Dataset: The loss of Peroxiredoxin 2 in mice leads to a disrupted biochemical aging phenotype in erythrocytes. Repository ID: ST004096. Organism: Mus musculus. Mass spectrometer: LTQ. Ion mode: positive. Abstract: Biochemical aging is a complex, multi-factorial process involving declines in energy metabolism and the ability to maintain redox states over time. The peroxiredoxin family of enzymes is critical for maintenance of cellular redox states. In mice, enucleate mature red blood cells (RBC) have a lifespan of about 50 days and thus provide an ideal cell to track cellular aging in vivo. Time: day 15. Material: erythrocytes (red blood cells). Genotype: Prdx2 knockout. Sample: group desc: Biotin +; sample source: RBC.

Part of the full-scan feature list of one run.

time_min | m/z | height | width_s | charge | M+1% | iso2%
3.88 | 467.3 | 3.0e4 | 2 | - | - | -
3.88 | 718.8 | 1.2e4 | 2 | 1 | 67 | -
3.88 | 164.1 | 5.9e4 | 74 | - | - | -
3.88 | 178.1 | 3.2e4 | 40 | - | - | -
3.88 | 469.8 | 1.4e4 | 1 | - | - | -
3.88 | 458.9 | 1.3e4 | 1 | - | - | -
3.89 | 474.3 | 4.6e4 | 2 | - | - | -
3.89 | 194.1 | 3.9e4 | 9 | - | - | -
3.89 | 156.1 | 1.3e4 | 8 | - | - | -
3.89 | 475.0 | 1.3e4 | 3 | - | - | -
3.91 | 409.0 | 1.8e4 | 6 | - | - | -
3.91 | 253.1 | 1.3e4 | 12 | - | - | -
3.92 | 211.1 | 4.4e4 | 4 | - | - | -
3.92 | 189.0 | 4.2e4 | 2 | - | - | -
3.92 | 100.2 | 3.2e4 | 96 | - | - | -
3.92 | 242.1 | 2.7e4 | 3 | - | - | -
3.92 | 434.2 | 1.3e4 | 4 | - | - | -
3.94 | 496.3 | 3.3e4 | 2 | - | - | -
3.94 | 497.2 | 1.9e4 | 2 | 1 | 27 | 26
3.94 | 344.0 | 1.2e4 | 3 | - | - | -
3.94 | 310.1 | 1.2e4 | 3 | - | - | -
3.94 | 304.1 | 3.4e4 | 3 | - | - | -
3.94 | 322.0 | 3.4e4 | 2 | - | - | -
3.94 | 225.1 | 2.2e4 | 41 | - | - | -
3.94 | 327.2 | 1.4e4 | 4 | - | - | -
3.94 | 305.2 | 1.3e4 | 5 | - | - | -
3.94 | 336.2 | 1.3e4 | 12 | - | - | -
3.95 | 318.0 | 8.0e4 | 2 | - | - | -
3.95 | 303.1 | 7.7e4 | 2 | - | - | -
3.95 | 321.0 | 7.1e4 | 2 | - | - | -
3.95 | 325.2 | 5.6e4 | 3 | - | - | -
3.95 | 326.3 | 3.4e4 | 2 | - | - | -
3.95 | 323.3 | 3.3e4 | 3 | - | - | -
3.95 | 300.1 | 2.8e4 | 3 | - | - | -
3.95 | 401.1 | 2.8e4 | 3 | - | - | -
3.95 | 603.7 | 2.2e4 | 2 | - | - | -
3.95 | 604.9 | 1.9e4 | 3 | 1 | 46 | 21
3.95 | 386.2 | 1.6e4 | 2 | - | - | -
3.95 | 402.1 | 1.5e4 | 2 | - | - | -
3.95 | 413.3 | 1.5e4 | 2 | - | - | -
3.95 | 404.1 | 1.2e4 | 3 | - | - | -
3.95 | 403.1 | 1.2e4 | 2 | - | - | -
3.95 | 602.7 | 1.1e4 | 2 | - | - | -
3.97 | 227.1 | 3.8e4 | 4 | - | - | -
3.97 | 221.2 | 2.6e4 | 5 | - | - | -
3.97 | 311.3 | 1.8e4 | 4 | - | - | -
3.97 | 274.1 | 1.4e4 | 5 | - | - | -
3.97 | 190.1 | 7.9e4 | 3 | - | - | -
3.97 | 222.0 | 5.4e4 | 2 | - | - | -
3.98 | 471.1 | 6.6e4 | 2 | 1 | 25 | 10
3.98 | 511.4 | 3.7e4 | 2 | - | - | -
3.98 | 518.8 | 1.6e4 | 2 | - | - | -
3.99 | 194.3 | 4.9e4 | 9 | - | - | -
3.99 | 518.4 | 3.3e4 | 2 | - | - | -
3.99 | 228.1 | 2.5e4 | 14 | - | - | -
3.99 | 247.1 | 1.5e4 | 22 | - | - | -
3.99 | 328.6 | 1.3e4 | 8 | - | - | -
3.99 | 520.2 | 1.9e4 | 5 | - | - | -
4.00 | 280.1 | 3.0e4 | 12 | - | - | -
4.01 | 230.1 | 3.3e4 | 8 | - | - | -
4.01 | 333.0 | 2.9e4 | 2 | 1 | 30 | -
4.01 | 533.4 | 1.9e4 | 3 | - | - | -
4.01 | 408.9 | 1.2e4 | 3 | - | - | -
4.01 | 332.1 | 1.2e4 | 3 | - | - | -
4.02 | 540.3 | 2.8e4 | 2 | - | - | -
4.03 | 154.2 | 1.4e4 | 15 | - | - | -
4.03 | 411.4 | 4.7e4 | 4 | - | - | -
4.03 | 148.3 | 3.4e4 | 16 | - | - | -
4.03 | 475.7 | 1.3e4 | 2 | - | - | -
4.04 | 810.8 | 3.7e4 | 4 | - | - | -
4.05 | 250.1 | 1.3e4 | 13 | - | - | -
4.05 | 306.1 | 1.1e4 | 12 | - | - | -
4.05 | 555.3 | 2.3e4 | 2 | - | - | -
4.05 | 556.2 | 1.4e4 | 3 | 1 | 21 | -
4.07 | 254.1 | 3.1e4 | 3 | - | - | -
4.07 | 562.1 | 2.5e4 | 3 | 1 | 46 | 27
4.08 | 268.1 | 1.6e4 | 14 | - | - | -
4.08 | 811.9 | 1.6e4 | 5 | - | - | -
4.08 | 478.3 | 1.2e4 | 3 | - | - | -
4.08 | 293.1 | 1.2e4 | 7 | - | - | -
4.09 | 577.5 | 2.7e4 | 2 | 1 | 28 | -
4.10 | 584.4 | 2.4e4 | 2 | 1 | 45 | -
4.10 | 242.1 | 2.3e4 | 3 | - | - | -
4.10 | 131.2 | 2.0e4 | 40 | - | - | -
4.10 | 336.5 | 1.2e4 | 5 | - | - | -
4.11 | 411.0 | 4.1e4 | 9 | - | - | -
4.11 | 408.8 | 1.7e4 | 9 | - | - | -
4.11 | 260.0 | 1.7e4 | 4 | - | - | -
4.11 | 411.8 | 4.1e4 | 10 | - | - | -
4.11 | 155.1 | 3.5e4 | 61 | - | - | -
4.11 | 410.0 | 2.8e4 | 18 | - | - | -
4.12 | 333.1 | 1.1e4 | 3 | - | - | -
4.13 | 356.1 | 4.1e4 | 2 | 1 | 34 | 20
4.13 | 332.1 | 1.6e4 | 4 | - | - | -
4.13 | 433.4 | 1.2e4 | 2 | - | - | -
4.13 | 606.3 | 1.5e4 | 3 | - | - | -
4.13 | 599.3 | 1.4e4 | 2 | - | - | -
4.13 | 328.2 | 1.3e4 | 2 | - | - | -
4.14 | 270.0 | 3.6e4 | 2 | - | - | -
4.15 | 269.1 | 1.6e4 | 15 | - | - | -
4.15 | 294.1 | 1.3e4 | 5 | - | - | -
4.15 | 427.1 | 1.3e4 | 3 | - | - | -
4.15 | 277.1 | 1.1e4 | 6 | - | - | -
4.15 | 414.1 | 1.1e4 | 2 | - | - | -
4.15 | 621.6 | 1.8e4 | 3 | - | - | -
4.15 | 420.1 | 1.2e4 | 3 | - | - | -
4.16 | 363.0 | 1.5e4 | 2 | - | - | -
4.16 | 628.4 | 1.4e4 | 2 | - | - | -
4.16 | 368.2 | 1.4e4 | 3 | - | - | -
4.16 | 369.3 | 1.4e4 | 7 | - | - | -
4.16 | 403.3 | 1.3e4 | 7 | - | - | -
4.17 | 326.2 | 1.4e4 | 5 | - | - | -
4.17 | 453.4 | 1.4e4 | 5 | - | - | -
4.17 | 271.1 | 1.7e4 | 7 | - | - | -
4.17 | 576.0 | 1.3e4 | 2 | 1 | 46 | -
4.18 | 394.4 | 8.0e4 | 10 | - | - | -
4.18 | 218.1 | 5.3e4 | 3 | - | - | -
4.18 | 253.3 | 4.6e4 | 2 | - | - | -
4.18 | 255.0 | 4.2e4 | 2 | - | - | -
4.18 | 226.1 | 3.3e4 | 3 | - | - | -
4.18 | 605.2 | 1.3e4 | 2 | - | - | -
4.18 | 404.2 | 1.3e4 | 5 | - | - | -
4.18 | 399.3 | 1.2e4 | 8 | - | - | -
4.19 | 405.7 | 2.8e4 | 2 | - | - | -
4.19 | 404.9 | 2.3e4 | 2 | - | - | -
4.19 | 323.2 | 1.6e4 | 12 | - | - | -
4.19 | 946.2 | 1.4e4 | 6 | - | - | -
4.19 | 434.8 | 1.4e4 | 2 | - | - | -
4.19 | 650.5 | 1.3e4 | 1 | - | - | -
4.19 | 406.7 | 1.3e4 | 2 | - | - | -
4.19 | 385.3 | 1.1e4 | 9 | - | - | -
4.19 | 194.3 | 8.1e4 | 7 | - | - | -
4.19 | 392.2 | 2.0e4 | 5 | - | - | -
4.19 | 252.1 | 1.6e4 | 3 | - | - | -
4.19 | 303.4 | 1.5e4 | 3 | - | - | -
4.19 | 311.2 | 1.4e4 | 6 | - | - | -
4.19 | 605.4 | 1.3e4 | 2 | - | - | -
4.19 | 319.2 | 1.2e4 | 2 | - | - | -
4.20 | 315.1 | 3.3e4 | 2 | - | - | -
4.20 | 409.8 | 2.1e4 | 5 | - | - | -
4.20 | 390.2 | 1.8e4 | 3 | - | - | -
4.20 | 303.2 | 1.8e4 | 5 | - | - | -
4.20 | 122.3 | 1.4e4 | 2 | - | - | -
4.21 | 274.0 | 1.3e4 | 3 | - | - | -
4.22 | 376.2 | 1.2e4 | 3 | - | - | -
4.23 | 373.0 | 4.2e4 | 2 | - | - | -
4.23 | 674.8 | 1.4e4 | 2 | - | - | -
4.23 | 593.1 | 3.3e4 | 2 | 1 | 50 | -
4.23 | 670.8 | 2.7e4 | 2 | - | - | -
4.23 | 669.9 | 2.7e4 | 2 | - | - | -
4.23 | 672.9 | 1.6e4 | 2 | - | - | -
4.23 | 428.0 | 1.4e4 | 4 | - | - | -
4.24 | 672.3 | 2.1e4 | 3 | 1 | 32 | -
4.24 | 685.3 | 1.4e4 | 2 | - | - | -
4.24 | 650.2 | 1.4e4 | 2 | - | - | -
4.24 | 144.2 | 1.3e4 | 2 | - | - | -
4.24 | 466.1 | 1.3e4 | 2 | - | - | -
4.24 | 464.9 | 1.3e4 | 2 | - | - | -
4.24 | 375.1 | 1.3e4 | 3 | - | - | -
4.25 | 298.2 | 2.3e4 | 8 | - | - | -
4.25 | 810.7 | 1.7e4 | 2 | - | - | -
4.25 | 284.1 | 1.7e4 | 13 | - | - | -
4.26 | 355.1 | 3.3e4 | 2 | 1 | 33 | 27
4.26 | 410.3 | 2.4e4 | 4 | - | - | -
4.26 | 296.3 | 1.3e4 | 3 | - | - | -
4.26 | 363.0 | 1.3e4 | 3 | - | - | -
4.27 | 157.1 | 4.5e4 | 39 | - | - | -
4.27 | 479.0 | 2.7e4 | 2 | - | - | -
4.27 | 666.2 | 1.7e4 | 2 | - | - | -
4.27 | 389.5 | 1.2e4 | 6 | - | - | -
4.27 | 483.6 | 1.4e4 | 3 | - | - | -
4.28 | 174.2 | 5.2e4 | 34 | - | - | -
4.28 | 282.1 | 1.4e4 | 4 | - | - | -
4.29 | 390.1 | 2.1e4 | 3 | - | - | -
4.29 | 265.1 | 2.1e4 | 3 | - | - | -
4.29 | 294.1 | 1.8e4 | 10 | - | - | -
4.30 | 315.1 | 4.8e4 | 2 | - | - | -
4.30 | 498.4 | 1.5e4 | 2 | - | - | -
4.30 | 495.5 | 1.4e4 | 3 | - | - | -
4.30 | 411.7 | 4.6e4 | 8 | - | - | -
4.30 | 400.3 | 1.2e4 | 2 | - | - | -
4.30 | 320.0 | 1.1e4 | 9 | - | - | -
4.31 | 374.1 | 1.2e4 | 5 | - | - | -
4.31 | 509.2 | 1.1e4 | 3 | - | - | -
4.32 | 179.1 | 3.6e4 | 32 | - | - | -
4.32 | 191.1 | 3.0e4 | 34 | - | - | -
4.32 | 314.1 | 1.5e4 | 10 | - | - | -
4.32 | 496.4 | 1.2e4 | 2 | 1 | 52 | -
4.32 | 509.8 | 1.2e4 | 4 | 1 | 30 | -
4.32 | 296.0 | 1.1e4 | 8 | - | - | -
4.32 | 513.0 | 1.4e4 | 2 | - | - | -
4.32 | 508.8 | 1.3e4 | 4 | - | - | -
4.33 | 427.1 | 1.2e4 | 8 | - | - | -
4.34 | 523.1 | 2.6e4 | 3 | 1 | 35 | -
4.34 | 445.3 | 1.4e4 | 4 | 1 | 46 | -
4.34 | 527.3 | 1.4e4 | 3 | - | - | -
4.34 | 528.1 | 1.4e4 | 4 | - | - | -
4.35 | 117.1 | 2.1e4 | 9 | - | - | -
4.35 | 542.3 | 1.7e4 | 2 | 1 | 43 | -
4.35 | 532.5 | 1.4e4 | 2 | - | - | -
4.36 | 361.8 | 2.0e4 | 2 | - | - | -
4.36 | 537.7 | 1.6e4 | 3 | 1 | 44 | -
4.36 | 539.7 | 1.2e4 | 3 | - | - | -
4.37 | 448.2 | 1.8e4 | 6 | - | - | -
4.37 | 544.4 | 1.1e4 | 2 | - | - | -
4.37 | 393.1 | 1.3e4 | 12 | - | - | -
4.37 | 554.1 | 1.1e4 | 2 | - | - | -
4.37 | 344.1 | 1.1e4 | 7 | - | - | -
4.38 | 552.3 | 2.6e4 | 2 | - | - | -
4.38 | 410.4 | 2.4e4 | 2 | - | - | -
4.38 | 557.1 | 2.4e4 | 3 | - | - | -
4.39 | 375.2 | 1.2e4 | 2 | - | - | -
4.39 | 409.2 | 1.9e4 | 4 | - | - | -
4.39 | 305.2 | 1.4e4 | 8 | - | - | -
4.40 | 411.0 | 4.1e4 | 8 | - | - | -
4.40 | 567.1 | 2.5e4 | 3 | - | - | -
4.40 | 571.8 | 1.9e4 | 2 | - | - | -
4.40 | 275.1 | 1.2e4 | 8 | - | - | -
4.40 | 572.8 | 1.2e4 | 2 | - | - | -
4.41 | 382.2 | 4.1e4 | 6 | - | - | -
4.41 | 581.8 | 2.9e4 | 2 | - | - | -
4.41 | 618.2 | 1.4e4 | 2 | - | - | -
4.42 | 387.3 | 2.2e4 | 8 | - | - | -
4.42 | 407.3 | 1.2e4 | 16 | - | - | -
4.42 | 388.2 | 1.1e4 | 4 | - | - | -
4.42 | 591.0 | 1.1e4 | 3 | 1 | 35 | -
4.43 | 281.1 | 2.8e4 | 3 | - | - | -
4.43 | 338.1 | 2.8e4 | 3 | - | - | -
4.43 | 454.0 | 2.5e4 | 10 | - | - | -
4.43 | 222.1 | 2.4e4 | 5 | - | - | -
4.43 | 346.2 | 1.8e4 | 6 | - | - | -
4.44 | 596.4 | 2.5e4 | 2 | 1 | 22 | -
4.44 | 328.2 | 1.6e4 | 3 | - | - | -
4.44 | 476.3 | 1.4e4 | 7 | - | - | -
4.44 | 411.6 | 4.4e4 | 7 | - | - | -
4.45 | 410.6 | 3.4e4 | 1 | - | - | -
4.46 | 615.9 | 1.1e4 | 3 | - | - | -
4.46 | 426.1 | 5.8e4 | 3 | - | - | -
4.46 | 129.1 | 5.7e4 | 95 | - | - | -
4.46 | 148.3 | 3.7e4 | 36 | - | - | -
4.46 | 431.3 | 3.3e4 | 2 | - | - | -
4.46 | 348.2 | 1.9e4 | 2 | - | - | -
4.47 | 394.4 | 7.3e4 | 10 | - | - | -
4.47 | 347.1 | 2.7e4 | 2 | - | - | -
4.47 | 352.2 | 1.4e4 | 2 | - | - | -
4.47 | 263.2 | 1.3e4 | 24 | - | - | -
4.47 | 353.2 | 1.3e4 | 3 | - | - | -
4.47 | 474.1 | 1.2e4 | 2 | - | - | -
4.48 | 175.0 | 5.9e4 | 89 | - | - | -
4.48 | 115.2 | 2.2e4 | 23 | - | - | -
4.48 | 383.2 | 1.7e4 | 7 | - | - | -
4.49 | 220.0 | 4.9e4 | 2 | - | - | -
4.49 | 225.1 | 2.1e4 | 9 | - | - | -
4.49 | 640.6 | 1.5e4 | 2 | - | - | -
4.49 | 192.0 | 3.4e4 | 7 | - | - | -
4.49 | 538.3 | 1.8e4 | 3 | - | - | -
4.50 | 230.1 | 3.0e4 | 7 | - | - | -
4.50 | 470.2 | 2.7e4 | 4 | 1 | 31 | 22
4.50 | 252.1 | 1.5e4 | 10 | - | - | -
4.50 | 475.3 | 1.5e4 | 4 | - | - | -
4.50 | 655.1 | 1.2e4 | 3 | - | - | -
4.50 | 497.2 | 1.2e4 | 3 | 1 | 45 | -
4.51 | 404.0 | 1.7e4 | 2 | - | - | -
4.51 | 385.3 | 1.5e4 | 18 | - | - | -
4.51 | 495.8 | 1.2e4 | 4 | - | - | -
4.51 | 507.1 | 1.7e4 | 2 | - | - | -
4.52 | 504.1 | 1.9e4 | 6 | 1 | 53 | -
4.53 | 518.1 | 2.4e4 | 4 | - | - | -
4.53 | 519.4 | 2.2e4 | 2 | 1 | 45 | -
4.53 | 270.1 | 4.3e4 | 3 | - | - | -
4.53 | 453.6 | 2.5e4 | 2 | - | - | -
4.53 | 524.2 | 1.9e4 | 2 | 1 | 53 | -
4.53 | 291.2 | 1.8e4 | 2 | - | - | -
4.53 | 445.3 | 1.2e4 | 3 | - | - | -
4.54 | 394.4 | 7.2e4 | 3 | - | - | -
4.54 | 411.1 | 4.8e4 | 8 | - | - | -
4.54 | 214.2 | 3.8e4 | 3 | - | - | -
4.54 | 290.1 | 1.8e4 | 7 | - | - | -
4.54 | 530.1 | 1.3e4 | 3 | - | - | -
4.55 | 187.0 | 5.7e4 | 4 | - | - | -
4.55 | 236.0 | 3.4e4 | 3 | - | - | -
4.55 | 454.3 | 2.5e4 | 11 | - | - | -
4.55 | 826.1 | 1.7e4 | 4 | - | - | -
4.55 | 343.2 | 1.5e4 | 4 | - | - | -
4.55 | 528.9 | 1.5e4 | 2 | - | - | -
4.55 | 303.1 | 1.3e4 | 5 | - | - | -
4.56 | 540.0 | 2.3e4 | 2 | - | - | -
4.56 | 541.1 | 1.7e4 | 2 | - | - | -
4.56 | 714.0 | 1.5e4 | 1 | - | - | -
4.56 | 122.3 | 1.4e4 | 20 | - | - | -
4.56 | 233.1 | 4.1e4 | 3 | - | - | -
4.56 | 410.1 | 3.0e4 | 3 | - | - | -
4.56 | 311.2 | 1.4e4 | 13 | - | - | -
4.56 | 824.4 | 1.1e4 | 3 | - | - | -
4.56 | 533.9 | 1.1e4 | 2 | - | - | -
4.57 | 273.1 | 3.7e4 | 4 | - | - | -
4.57 | 812.1 | 2.8e4 | 2 | - | - | -
4.57 | 433.4 | 1.8e4 | 4 | 1 | 46 | -
4.57 | 287.1 | 1.6e4 | 12 | - | - | -
4.57 | 289.1 | 1.5e4 | 7 | - | - | -
4.57 | 495.3 | 1.1e4 | 3 | 1 | 29 | -
4.57 | 432.4 | 1.1e4 | 2 | - | - | -
4.58 | 210.1 | 6.1e4 | 5 | - | - | -
4.58 | 269.0 | 4.0e4 | 2 | - | - | -
4.58 | 561.9 | 2.6e4 | 2 | - | - | -
4.58 | 551.1 | 1.7e4 | 3 | 1 | 57 | -
4.58 | 310.1 | 1.4e4 | 3 | - | - | -
4.58 | 208.1 | 4.4e4 | 15 | - | - | -
4.58 | 563.3 | 1.9e4 | 4 | - | - | -
4.58 | 306.2 | 1.3e4 | 6 | - | - | -
4.58 | 565.3 | 1.1e4 | 5 | - | - | -
4.58 | 557.2 | 1.1e4 | 3 | - | - | -
4.59 | 372.2 | 2.6e4 | 3 | - | - | -
4.59 | 576.3 | 1.9e4 | 2 | 1 | 38 | -
4.59 | 293.2 | 1.6e4 | 8 | - | - | -
4.59 | 569.0 | 1.6e4 | 3 | - | - | -
4.60 | 388.1 | 7.2e4 | 3 | - | - | -
4.60 | 573.0 | 3.0e4 | 2 | - | - | -
4.60 | 373.2 | 3.0e4 | 3 | - | - | -
4.60 | 574.4 | 2.7e4 | 1 | 1 | 60 | -
4.60 | 286.1 | 2.4e4 | 11 | - | - | -
4.60 | 327.2 | 2.1e4 | 5 | - | - | -
4.60 | 374.2 | 1.9e4 | 3 | - | - | -
4.60 | 393.2 | 1.6e4 | 3 | - | - | -
4.60 | 328.2 | 1.5e4 | 2 | - | - | -
4.60 | 465.1 | 1.3e4 | 2 | - | - | -
4.60 | 536.1 | 1.3e4 | 5 | - | - | -
4.60 | 326.2 | 1.2e4 | 7 | - | - | -
4.60 | 316.2 | 7.1e4 | 3 | - | - | -
4.60 | 284.2 | 4.2e4 | 3 | - | - | -
4.60 | 285.2 | 2.8e4 | 2 | - | - | -
4.60 | 583.9 | 2.5e4 | 2 | 1 | 61 | -
4.60 | 579.5 | 1.2e4 | 3 | - | - | -
4.60 | 252.1 | 1.2e4 | 8 | - | - | -
4.61 | 411.6 | 4.4e4 | 4 | - | - | -
4.61 | 340.3 | 1.2e4 | 13 | - | - | -
4.61 | 596.0 | 1.1e4 | 3 | - | - | -
4.62 | 335.2 | 3.3e4 | 2 | - | - | -
4.63 | 337.2 | 8.4e4 | 2 | - | - | -
4.63 | 313.2 | 7.1e4 | 2 | - | - | -
4.63 | 418.3 | 5.2e4 | 7 | - | - | -
4.63 | 643.9 | 3.9e4 | 2 | - | - | -
4.63 | 606.1 | 3.8e4 | 2 | 1 | 61 | -
4.63 | 338.2 | 3.7e4 | 2 | 1 | 34 | -
4.63 | 644.8 | 3.3e4 | 2 | - | - | -
4.63 | 317.2 | 3.0e4 | 3 | - | - | -
4.63 | 398.1 | 2.8e4 | 2 | - | - | -
4.63 | 300.1 | 2.5e4 | 8 | - | - | -
4.63 | 399.1 | 2.0e4 | 2 | - | - | -
4.63 | 601.7 | 1.8e4 | 2 | 1 | 60 | -
4.63 | 642.8 | 1.7e4 | 3 | - | - | -
4.63 | 416.1 | 1.5e4 | 3 | - | - | -
4.63 | 420.1 | 1.4e4 | 5 | - | - | -
4.63 | 318.2 | 1.4e4 | 2 | - | - | -
4.63 | 400.1 | 1.3e4 | 2 | - | - | -
4.63 | 425.1 | 1.1e4 | 3 | - | - | -
4.63 | 267.3 | 3.4e4 | 2 | - | - | -
4.63 | 618.3 | 2.4e4 | 3 | - | - | -
4.63 | 322.2 | 2.3e4 | 3 | - | - | -
4.63 | 345.2 | 2.2e4 | 2 | - | - | -
4.63 | 312.2 | 1.8e4 | 4 | - | - | -
4.63 | 648.1 | 1.3e4 | 2 | - | - | -
4.63 | 619.8 | 1.3e4 | 7 | - | - | -
4.63 | 538.1 | 1.1e4 | 9 | - | - | -
4.64 | 207.0 | 5.1e4 | 26 | - | - | -
4.64 | 261.1 | 3.5e4 | 3 | - | - | -
4.64 | 266.2 | 1.7e4 | 2 | - | - | -
4.64 | 597.3 | 1.2e4 | 3 | - | - | -
4.64 | 632.0 | 1.2e4 | 3 | - | - | -
4.65 | 628.1 | 3.2e4 | 2 | 1 | 59 | 20
4.65 | 405.1 | 1.5e4 | 3 | - | - | -
4.65 | 627.0 | 1.4e4 | 2 | - | - | -
4.65 | 620.3 | 1.3e4 | 3 | - | - | -
4.65 | 328.3 | 1.3e4 | 5 | - | - | -
4.65 | 495.4 | 1.1e4 | 4 | - | - | -
4.65 | 352.1 | 2.6e4 | 2 | - | - | -
4.65 | 346.2 | 1.4e4 | 5 | - | - | -
4.66 | 639.1 | 3.6e4 | 2 | - | - | -
4.66 | 116.2 | 1.9e4 | 36 | - | - | -
4.66 | 622.0 | 1.7e4 | 4 | - | - | -
4.66 | 378.5 | 1.2e4 | 2 | - | - | -
4.66 | 411.5 | 5.8e4 | 11 | 1 | 39 | -
4.66 | 177.0 | 5.2e4 | 52 | - | - | -
4.66 | 650.1 | 3.4e4 | 2 | - | - | -
4.66 | 484.1 | 1.6e4 | 3 | - | - | -
4.66 | 368.2 | 1.6e4 | 3 | - | - | -
4.66 | 641.6 | 1.5e4 | 2 | - | - | -
4.66 | 640.8 | 1.3e4 | 3 | - | - | -
4.66 | 527.4 | 1.1e4 | 2 | - | - | -
4.67 | 238.1 | 1.5e4 | 14 | - | - | -
4.67 | 363.0 | 1.2e4 | 3 | - | - | -
4.67 | 653.5 | 1.2e4 | 2 | 1 | 59 | -
4.67 | 520.5 | 1.2e4 | 3 | - | - | -
4.67 | 356.0 | 1.1e4 | 4 | - | - | -
4.67 | 351.3 | 1.1e4 | 3 | - | - | -
4.68 | 241.1 | 4.9e4 | 3 | - | - | -
4.68 | 240.0 | 4.9e4 | 2 | - | - | -
4.68 | 329.6 | 4.0e4 | 5 | - | - | -
4.68 | 281.7 | 3.8e4 | 2 | - | - | -
4.68 | 533.2 | 3.7e4 | 2 | - | - | -
